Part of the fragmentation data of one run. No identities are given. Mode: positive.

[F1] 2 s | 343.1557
mass/charge       Abund
-----------------------
     97.069          39
    105.034         251
    106.036          42
    149.059          37
    161.925          32
    163.074         999
    164.078         146
    207.096          44
    243.128          37
    249.038          42
    252.962          37
    297.242          44
    305.863          32
    314.204          55
    341.121          32

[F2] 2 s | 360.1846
mass/charge       Abund
-----------------------
    105.033         647
    106.035          55
    127.073          37
    162.824          37
    163.075         999
    164.078         285
    258.012          39
    271.055          39
    283.234          51
    291.920          39
    296.992          39
    303.170          47
    314.878          37
    343.152         141
    344.157          33

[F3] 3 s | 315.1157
mass/charge       Abund
-----------------------
     83.033          39
    105.034         140
    106.035          45
    129.037          43
    143.102          47
    149.059         999
    150.063         139
    151.063          47
    167.071          39
    183.071          39
    188.982          37
    192.850          39
    198.966          41
    211.132          39
    256.258          41
    257.070          45
    273.019          41
    295.076          37
    297.242          49

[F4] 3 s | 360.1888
mass/charge       Abund
-----------------------
    105.033         397
    106.037          38
    127.118          35
    163.074         999
    164.079         113
    165.080          27
    188.936          32
    199.095          37
    255.200          32
    272.028          38
    280.983          33
    295.907          33
    343.163          96
    344.146          32

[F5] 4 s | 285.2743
mass/charge       Abund
-----------------------
     97.104          55
    103.077          75
    105.033          58
    112.115          64
    117.093          64
    128.962          72
    145.131          78
    180.004          58
    192.185          64
    193.057          69
    195.048          69
    195.170          64
    225.229          78
    229.977          58
    244.065          69
    247.239         144
    262.022          64
    263.092          92
    266.252          61
    270.175          64
    283.263          92
    285.277         999

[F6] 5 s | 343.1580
mass/charge       Abund
-----------------------
     91.055          26
    100.071          28
    105.033         299
    121.063          25
    130.989          25
    163.075         999
    164.078         167
    165.081          25
    183.100          26
    211.176          29
    215.024          30
    221.116          56
    245.097          28
    253.244          29
    263.230          25
    267.206          30
    301.169          33
    304.702          33

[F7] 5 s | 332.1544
mass/charge       Abund
-----------------------
    105.032         191
    106.036          29
    135.003          30
    149.058         999
    150.061         155
    151.065          21
    164.988          24
    258.101          24
    261.048          30
    291.016          24
    292.072          29
    312.930          36
    315.121          69

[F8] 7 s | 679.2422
mass/charge       Abund
-----------------------
    145.028          37
    334.977          37
    337.104         534
    338.108          73
    339.107          31
    358.812          34
    365.136         999
    366.137         147
    367.147          66
    520.304          39
    549.983          55
    561.353          41

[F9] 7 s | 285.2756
mass/charge       Abund
-----------------------
    105.070          80
    111.004          94
    113.090          80
    117.092          91
    137.092          80
    145.124          84
    155.028         102
    174.097          80
    174.927          76
    195.092          80
    201.196          76
    204.941         105
    209.192         134
    215.015          80
    222.084          80
    225.988         105
    230.071          87
    245.072          84
    265.247          91
    283.080          91
    283.110          91
    285.277         999

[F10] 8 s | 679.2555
mass/charge       Abund
-----------------------
    163.076          39
    290.955          42
    337.103         330
    337.200          40
    338.110          62
    339.115          44
    344.157          42
    365.135         999
    366.138         237
    367.138         112
    533.051          40
    564.938          42
    635.325          40
    677.200          39

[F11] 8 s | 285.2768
mass/charge       Abund
-----------------------
    125.094         103
    164.083         114
    171.987          77
    172.025          54
    172.137          54
    190.118          70
    199.025          54
    204.083          85
    211.098          57
    213.923          67
    224.097          62
    242.973          65
    243.234          62
    256.997          59
    260.175          70
    261.237          95
    262.032          70
    263.069          62
    266.254          59
    283.083          62
    283.150          70
    285.278         999

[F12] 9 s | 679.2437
mass/charge       Abund
-----------------------
    105.035          41
    133.982          41
    163.075          43
    244.108          43
    271.956          43
    296.920          47
    337.104         636
    338.105         164
    339.102          31
    353.933          49
    364.002          53
    365.134         999
    366.140         357
    367.138          72
    368.138          35
    382.985          41
    403.919          49
    446.955          45
    497.073          49
    500.545          45
    522.050          57
    558.126          41

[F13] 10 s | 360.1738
mass/charge       Abund
-----------------------
    105.032         394
    106.032          38
    122.087          41
    135.047          44
    163.074         999
    164.079         193
    200.047          32
    227.881          34
    246.110          32
    249.056          36
    250.087          32
    281.257          32
    320.697          41
    341.224          36
    343.151          63

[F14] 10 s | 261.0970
mass/charge       Abund
-----------------------
    147.980         777
    187.926         924
    200.058         999
    226.143         703
    227.174         999
    239.105         924
    241.206         703
    243.168         851
    245.178         924
    259.250         703

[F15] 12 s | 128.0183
mass/charge       Abund
-----------------------
     88.949          55
    101.106          55
    110.009         999
    110.973         113
    111.009         241
    112.006         191
    116.003          64
    118.037          69
    128.019         766

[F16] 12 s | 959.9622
mass/charge       Abund
-----------------------
    223.048          94
    238.893          82
    246.066         109
    262.006          82
    288.914          94
    320.865          86
    321.870          86
    322.884          82
    333.923          90
    376.874          82
    453.207          90
    454.104          86
    496.967          90
    544.960          98
    559.875          98
    685.827         101
    821.940          90
    841.388          90
    873.969          86
    912.926          86
    918.925          94
    959.967         999

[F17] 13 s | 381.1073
mass/charge       Abund
-----------------------
    112.894          57
    116.069          47
    132.024          47
    134.016          45
    143.030          42
    157.020          40
    170.994          40
    181.962          61
    200.040          50
    203.052         947
    204.056         142
    204.092          43
    218.084          40
    225.000          47
    231.998          45
    244.059          42
    258.002          42
    275.104          42
    295.947          50
    299.925          40
    356.084          43
    381.108         999

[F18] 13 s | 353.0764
mass/charge       Abund
-----------------------
     98.974         159
    128.025          89
    142.032         126
    147.106          81
    151.949          89
    173.045          92
    178.054          85
    183.954          96
    189.018          85
    205.970          96
    218.038          81
    219.023         133
    220.024          81
    230.083          89
    236.013          85
    263.060         104
    265.019         141
    272.053         111
    274.012         111
    278.055         107
    308.073         155
    353.079         999

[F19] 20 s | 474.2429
mass/charge       Abund
-----------------------
    105.033         136
    130.048         230
    132.101         999
    133.059          51
    133.106          65
    143.078          51
    145.049          83
    163.074         387
    164.076          81
    201.995          69
    222.048          57
    222.096          57
    247.034          55
    248.104          55
    322.070          55
    325.107          85
    343.973          61
    360.675          55
    362.056          55
    387.069          71
    391.144          55
    438.095          77

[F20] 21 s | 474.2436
mass/charge       Abund
-----------------------
     91.039          42
    105.033         175
    109.065          47
    115.077          48
    130.049         196
    132.102         999
    133.102          74
    134.041          45
    163.074         499
    182.080          57
    203.056          45
    210.062          43
    231.006          47
    231.085          43
    268.101          64
    278.002          42
    281.072          42
    325.107         114
    337.102          54
    343.153         152
    347.087          50
    456.182          47

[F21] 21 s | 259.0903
mass/charge       Abund
-----------------------
     82.876          26
    101.064          25
    103.073          23
    107.035          31
    114.056          26
    125.068          23
    128.070          24
    130.049         999
    131.052          74
    132.101         607
    133.108          50
    148.949          25
    154.046          29
    203.005          29
    205.172          23
    227.062          25
    240.201          25
    241.080          24
    245.081          24
    250.064          33
    257.247          72
    259.087          54

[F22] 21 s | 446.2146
mass/charge       Abund
-----------------------
    105.033          65
    106.047          98
    120.068          89
    122.082          49
    132.101         999
    149.060         121
    152.053          92
    163.068          49
    164.081          49
    170.973          49
    176.101          56
    176.997          51
    191.040          58
    203.053          72
    240.031          56
    268.105         161
    275.135          54
    297.009          69
    315.128          67
    316.113          49
    329.137          49
    374.030          60

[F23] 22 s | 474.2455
mass/charge       Abund
-----------------------
    105.032          91
    130.051          88
    132.101         999
    133.105         113
    134.106          48
    137.060          46
    143.002          41
    163.074         335
    164.076          74
    182.077          62
    230.990          60
    233.081          43
    234.059          45
    254.019          43
    290.064          41
    290.087          43
    295.216          46
    325.113          67
    343.184          46
    344.166          67
    346.115          43
    362.933          43

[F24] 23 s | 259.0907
mass/charge       Abund
-----------------------
    110.072          53
    113.069          97
    127.055          66
    130.049         999
    131.052          81
    132.102         911
    133.104          70
    148.070          64
    178.030          55
    199.022          51
    201.114          55
    209.195          51
    216.098          51
    218.957          51
    220.026          55
    229.131          57
    232.987          68
    241.081          55
    249.034          53
    249.078          59
    257.064         165
    257.246         233

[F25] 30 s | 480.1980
mass/charge       Abund
-----------------------
    104.057          67
    110.068          55
    119.046          64
    120.080         681
    121.085          96
    139.048          70
    140.095          73
    147.003          79
    148.075          73
    149.061          61
    157.049         119
    166.085         999
    167.089         157
    180.062          55
    193.101          58
    196.088          58
    197.008          58
    207.079          64
    217.163          58
    319.094          64
    337.102          58
    460.549          61

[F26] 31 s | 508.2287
mass/charge       Abund
-----------------------
     97.067          72
    102.045          66
    103.052         142
    104.057          91
    105.032         103
    119.083          72
    120.041          75
    120.080         794
    121.084          91
    131.050          63
    149.061          72
    163.074         127
    166.086         999
    167.087         229
    168.090          72
    181.096          63
    212.098          66
    217.052          66
    258.133          66
    325.069          63
    337.101         106
    337.152          91

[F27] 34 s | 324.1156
mass/charge       Abund
-----------------------
    107.948          71
    120.080         119
    121.083          62
    130.098          71
    149.055         183
    150.066         181
    151.073          71
    158.057          71
    158.913          71
    166.081         121
    192.076         999
    193.078         152
    206.127          65
    207.036          71
    214.992          71
    259.066          68
    267.164          65
    267.267         155
    285.278         116
    303.284          99
    309.230          68
    324.118         189

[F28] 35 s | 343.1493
mass/charge       Abund
-----------------------
    105.033         446
    106.035          41
    114.049          41
    116.067          43
    120.080          91
    155.080          48
    157.089          43
    163.074         999
    164.077         219
    165.082          41
    166.086          65
    167.085          39
    169.050          41
    192.077          39
    199.008          43
    230.910          41
    256.057          43
    282.000          41
    320.088          41
    325.654          45
    327.670          43
    341.199          54

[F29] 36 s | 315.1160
mass/charge       Abund
-----------------------
    105.032         248
    106.037          51
    120.076          58
    121.085          55
    131.048          48
    134.044          48
    144.031          70
    149.059         999
    150.061         245
    151.068          55
    154.091          48
    169.083          48
    175.087          63
    183.111          67
    206.104          55
    211.097          60
    223.966          51
    230.064          55
    245.019          60
    253.069          53
    282.074          53
    313.186          51

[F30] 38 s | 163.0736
mass/charge       Abund
-----------------------
     97.989          42
    103.053         248
    105.032         216
    108.033          49
    115.075          34
    117.054          66
    119.079          66
    120.080         999
    121.085          34
    122.978          39
    127.044          62
    127.071          35
    131.049          49
    133.005          40
    139.980          35
    140.020          40
    144.956          34
    146.998          35
    147.080          35
    148.022          40
    161.090          39
    163.074         339

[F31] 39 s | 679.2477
mass/charge       Abund
-----------------------
    150.094          42
    204.037          47
    227.065          47
    235.137          54
    243.109          42
    266.089          54
    337.104         524
    337.196          47
    338.110         158
    339.111          96
    353.963          42
    360.079          49
    363.179          51
    365.134         999
    366.140         243
    367.141          78
    387.883          49
    475.105          60
    522.046          58
    536.992          47
    570.618          58
    576.599          62

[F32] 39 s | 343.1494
mass/charge       Abund
-----------------------
    105.034         578
    134.069          41
    154.976          47
    163.074         999
    164.078         152
    167.062          53
    197.083          45
    199.011          41
    199.094          45
    200.095          49
    209.034          43
    213.168          45
    225.113          51
    237.083          43
    244.057          55
    254.114          53
    285.269          49
    303.000          49
    331.677          53
    340.697          99
    341.077          69
    341.125          57

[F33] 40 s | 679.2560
mass/charge       Abund
-----------------------
    163.075          44
    215.056          46
    233.063          44
    279.107          46
    281.130          48
    299.058          78
    312.044          51
    337.103         778
    337.153          48
    337.324          46
    338.106         140
    352.047          53
    365.086          41
    365.133         999
    366.136         285
    367.141          44
    367.953          53
    398.971          51
    516.157          46
    537.793          53
    563.025          44

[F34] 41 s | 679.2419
mass/charge       Abund
-----------------------
    150.065          40
    175.118          46
    214.965          50
    227.116          48
    236.988          38
    247.036          44
    337.103         460
    338.108         133
    339.099          64
    356.109          42
    364.855          42
    365.134         999
    366.137         239
    366.186          40
    367.142          76
    367.812          44
    409.134          52
    429.130          42
    457.656          38
    523.072          54
    593.046          44
    619.048          38

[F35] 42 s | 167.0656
mass/charge       Abund
-----------------------
    103.055         180
    104.057         125
    109.025          78
    109.065          55
    116.964          70
    120.080         999
    121.082         105
    123.042          64
    125.004          81
    128.025          61
    133.024          75
    141.033          87
    144.000          58
    146.991          70
    149.958          64
    151.040          73
    151.096         122
    153.963          90
    162.006          58
    165.050         142
    165.070          61
    167.066         526

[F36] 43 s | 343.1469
mass/charge       Abund
-----------------------
    105.033         382
    106.037          33
    119.046          30
    120.081          41
    163.074         999
    164.078         153
    197.078          34
    199.089          34
    231.097          31
    232.005          33
    255.158          31
    276.083          40
    277.283          30
    299.079          31
    307.168          33
    331.847          36
    340.696          39
    341.040          34
    341.091          34
    341.152          34
    341.195         106
    341.257          33

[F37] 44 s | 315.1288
mass/charge       Abund
-----------------------
    105.035         242
    106.041          80
    139.031          39
    149.059         999
    149.085          36
    150.062         101
    155.090          41
    157.094          41
    163.073          36
    181.045          36
    195.064          39
    199.994          38
    201.002          39
    207.176          38
    208.053          43
    209.052          39
    211.040          38
    217.979          46
    253.985          38
    282.990          44
    295.083          41
    307.185          44

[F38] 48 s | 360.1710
mass/charge       Abund
-----------------------
    105.033         253
    106.036          95
    114.981          45
    162.806          37
    163.075         999
    164.078         138
    181.056          43
    185.161          49
    225.116          47
    225.145          39
    229.191          43
    233.014          37
    248.059          39
    249.043          61
    249.090          39
    249.989          49
    261.109          51
    278.002          45
    278.031          41
    314.088          45
    325.130          47

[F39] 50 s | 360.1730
mass/charge       Abund
-----------------------
    105.033         344
    116.003          44
    119.113          31
    146.913          36
    151.073          36
    161.094          43
    163.075         999
    163.122          36
    164.077         103
    165.084          41
    172.023          33
    183.065          31
    187.079          36
    204.035          33
    209.109          34
    217.043          41
    233.950          36
    246.147          33
    271.016          36
    323.069          34
    358.199          36
    360.177          33

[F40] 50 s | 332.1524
mass/charge       Abund
-----------------------
     99.890          51
    105.032         266
    106.038          51
    110.032          45
    133.081          49
    138.058          57
    144.081          47
    149.059         999
    150.062         106
    175.077          45
    189.059          45
    198.070          55
    199.092          55
    231.055          49
    234.955          47
    237.074          51
    244.130          51
    256.093          51
    257.913          45
    287.156          45
    330.064          45
    330.203          47

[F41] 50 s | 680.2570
mass/charge       Abund
-----------------------
    211.930          58
    330.964          50
    337.103         660
    338.107          79
    339.110          42
    365.136         999
    366.137         326
    367.140          92
    386.983          60
    399.230          58
    400.916          50
    432.082          34
    473.088          68
    510.990          53
    525.522          84
    602.047          50
    641.131          53

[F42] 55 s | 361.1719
mass/charge       Abund
-----------------------
    105.033         243
    106.039          60
    152.933          39
    160.192          36
    163.074         999
    164.078         157
    164.980          32
    165.041          44
    226.071          28
    232.111          37
    233.084          31
    243.096          36
    244.988          31
    254.111          32
    264.111          47
    269.039          32
    310.122          32
    317.090          32
    343.088          31
    345.120          37
    359.181          44
    361.169          26

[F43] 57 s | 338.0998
mass/charge       Abund
-----------------------
    107.089         100
    112.992         116
    144.076         132
    155.082         106
    187.076         116
    206.018         116
    206.084         132
    207.058         100
    245.047         111
    248.050         153
    249.992         106
    251.049         111
    257.246         185
    258.094         159
    263.049         106
    277.072          90
    292.956         100
    305.212         148
    313.120         127
    338.105         999

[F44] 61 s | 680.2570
mass/charge       Abund
-----------------------
    157.076          28
    243.103          36
    306.373          28
    314.704          33
    337.104         509
    338.106         154
    341.158          38
    350.080          38
    354.008          28
    365.135         999
    366.135         198
    366.745          35
    367.142          45
    420.003          35
    432.948          29
    493.073          41
    517.580          33
    560.048          32
    568.179          29
    577.558          35
    592.073          39
    617.570          42

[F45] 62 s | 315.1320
mass/charge       Abund
-----------------------
     95.048          56
    105.031         406
    118.983          73
    130.993          62
    137.057          56
    145.910          54
    146.184          65
    148.932          59
    149.059         999
    150.063         166
    153.054          62
    157.083          68
    169.052          68
    238.917          65
    270.103          76
    285.074          59
    297.099          45

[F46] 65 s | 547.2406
mass/charge       Abund
-----------------------
    118.067         117
    130.064          76
    133.970          79
    144.076          69
    146.059         306
    147.070          72
    149.059          72
    159.090          69
    163.070          69
    177.021          69
    180.094          76
    188.071         889
    190.066          76
    205.098         999
    206.097         195
    223.009          66
    323.072          66
    337.105         410
    338.108         135
    361.653          72
    365.133         158
    370.111          69

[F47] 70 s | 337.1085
mass/charge       Abund
-----------------------
    107.089         272
    118.064         388
    132.964         213
    139.109         194
    143.077         233
    144.077         194
    145.080         213
    146.058         213
    162.046         213
    166.085         213
    188.069         999
    189.078         223
    205.098         631
    206.104         281
    207.058         223
    207.104         213
    217.081         223
    224.007         223
    225.038         194
    231.021         242
    232.020         213
    235.070         223

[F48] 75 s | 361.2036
mass/charge       Abund
-----------------------
     95.050          45
    105.032         443
    113.071          56
    123.042          45
    157.086          45
    159.034          43
    163.075         999
    164.080         105
    165.085          87
    167.067          89
    177.068          47
    181.051          51
    195.070          45
    215.082          43
    217.049          49
    230.108          43
    242.144          45
    256.108          49
    281.256          47
    303.082          45
    326.160          47
    359.146          51

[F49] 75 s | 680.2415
mass/charge       Abund
-----------------------
    141.038          46
    164.919          46
    189.072          54
    205.092          46
    238.070          38
    288.934          40
    315.933          48
    337.104         510
    338.106          58
    339.108          30
    346.958          40
    365.133         999
    366.139         173
    367.144          38
    369.105          38
    381.104          40
    385.022          38
    408.756          38
    419.848          46
    427.990          56
    498.678          44
    606.146          38

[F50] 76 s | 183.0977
mass/charge       Abund
-----------------------
     97.970         134
    113.058          55
    113.960          84
    123.043         124
    125.061          63
    126.039          61
    137.095          55
    139.043          61
    140.042         124
    141.957         161
    142.086          50
    143.960          63
    143.995          97
    153.057          47
    159.968         113
    163.026          58
    166.057          74
    167.066          47
    167.105          58
    179.021          55
    183.099         999

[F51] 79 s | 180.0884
mass/charge       Abund
-----------------------
    105.033         137
    107.084         244
    113.961         129
    118.059         165
    122.060         151
    123.042         151
    125.095         151
    137.053         158
    139.963         194
    141.024         137
    143.105         999
    144.113         137
    159.970         151
    163.960         194
    165.090         158
    171.086         367
    172.051         137
    178.054         165
    180.092         518

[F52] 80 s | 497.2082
mass/charge       Abund
-----------------------
    163.060          46
    164.983          46
    167.067         127
    172.197          54
    183.100          46
    196.997          54
    199.072          51
    257.093          56
    307.196          51
    336.689          68
    337.103         999
    338.105         264
    339.110          54
    340.061          64
    346.207          54
    353.058          39
    354.974          46
    355.112          49
    371.122          49
    389.934          49
    390.652          56
    405.079          59

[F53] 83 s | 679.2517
mass/charge       Abund
-----------------------
    143.112          57
    206.090          55
    210.991          68
    217.055          65
    271.052          57
    282.997          50
    292.092          63
    299.147          65
    337.105         566
    338.103          68
    339.109          81
    365.134         999
    366.134         156
    367.137          47
    375.987          50
    461.967          52
    507.755          65
    516.018          52
    520.077          57
    524.074          65
    572.082          63
    618.095          50

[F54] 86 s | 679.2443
mass/charge       Abund
-----------------------
    149.059          44
    163.078          44
    229.083          46
    274.888          49
    283.060          46
    288.343          67
    299.109          58
    321.050          49
    337.103         437
    338.107         104
    338.208          55
    365.134         999
    366.137         280
    368.132          44
    384.086          46
    386.455          62
    465.113          53
    484.030          44
    497.112          46
    505.011          51
    513.153          53
    591.188          49

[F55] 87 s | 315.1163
mass/charge       Abund
-----------------------
     97.031          63
    105.032         290
    106.036         167
    126.987          68
    134.943          58
    149.058         999
    149.136          63
    150.062         102
    157.985          63
    163.131          65
    179.002          58
    196.104          52
    199.086          55
    201.187          55
    226.996          52
    239.040          58
    266.093          55
    268.068          60
    270.139          63
    286.121          86
    290.003          73
    296.105          63

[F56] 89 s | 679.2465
mass/charge       Abund
-----------------------
    105.039          59
    161.005          46
    196.102          42
    266.119          42
    337.104         570
    338.107         126
    339.108          42
    339.251          44
    341.154          46
    343.163          40
    352.812          52
    365.095          40
    365.134         999
    365.817          42
    366.140         130
    367.135         142
    413.162          44
    439.021          52
    484.166          59
    504.985          48
    540.088          44
    569.982          42

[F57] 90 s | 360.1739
mass/charge       Abund
-----------------------
    105.033         318
    106.036          98
    136.000          45
    140.046         112
    153.054          49
    155.072          35
    163.042          43
    163.075         999
    164.079         147
    167.031          39
    181.053          53
    197.080          57
    199.058         302
    200.061          47
    201.063          49
    209.043          53
    246.072          45
    248.106          57
    327.044          39
    341.172          39

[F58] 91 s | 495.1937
mass/charge       Abund
-----------------------
    113.977          58
    141.090          58
    161.042          61
    181.053          67
    181.083          58
    237.077          58
    251.008          67
    253.025          55
    261.028          70
    267.108          61
    279.094          46
    283.167          55
    299.085          70
    318.110          55
    323.104          73
    337.104         999
    338.108         410
    339.110         113
    388.251          64

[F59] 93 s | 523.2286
mass/charge       Abund
-----------------------
    110.068          61
    181.085          74
    201.077          64
    209.129          61
    255.110          77
    275.007          83
    320.021          83
    323.048          70
    328.073          70
    337.097         147
    339.064          67
    341.088          67
    365.135         999
    366.136         291
    368.133          70
    404.943          64
    413.190          77
    419.013          61
    420.117          74
    467.027          70
    468.072          64
    500.162          67

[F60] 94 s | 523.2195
mass/charge       Abund
-----------------------
    111.073          58
    121.098          63
    131.838          74
    216.978          55
    237.074          50
    281.076          71
    332.133          58
    337.101         166
    338.108          97
    351.200          66
    362.134          53
    364.199          55
    365.134         999
    366.142         200
    367.140          89
    402.115          63
    406.164          60
    439.304          50
    479.047          55
    499.780          50

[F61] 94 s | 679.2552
mass/charge       Abund
-----------------------
    163.042          46
    163.070          53
    167.063          48
    181.083          77
    321.113          55
    330.010          46
    335.107          46
    337.101         545
    338.102         132
    340.101          46
    365.135         999
    366.138         228
    367.142          48
    371.995          48
    374.996          55
    379.185          50
    383.103          53
    422.087          55
    436.155          55
    552.027          55
    600.057          48
    632.106          48

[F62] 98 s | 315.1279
mass/charge       Abund
-----------------------
     99.043          62
     99.083          56
    105.033         312
    105.072          73
    106.038         132
    114.088          59
    127.039          59
    133.065          59
    149.059         999
    151.065          65
    157.087          62
    163.012          73
    170.979          62
    205.084          65
    211.040          62
    222.078          70
    223.053          68
    252.172          70
    264.998          73
    269.088          73
    270.999          68
    278.154          62

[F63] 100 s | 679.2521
mass/charge       Abund
-----------------------
    149.059          47
    163.075          40
    203.050          54
    219.019          45
    267.964          45
    276.030          62
    299.058          54
    335.173          45
    337.100         305
    338.106         118
    339.104          36
    365.136         999
    366.139         204
    367.126          45
    402.159          50
    403.052          45
    411.212          50
    488.071          47
    506.948          52
    552.737          59
    588.084          47
    659.539          57

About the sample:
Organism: Homo sapiens
Acquired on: maXis
Study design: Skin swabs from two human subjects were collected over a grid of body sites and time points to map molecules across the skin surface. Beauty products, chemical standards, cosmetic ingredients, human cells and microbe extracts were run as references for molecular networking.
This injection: material: skin swab
Project: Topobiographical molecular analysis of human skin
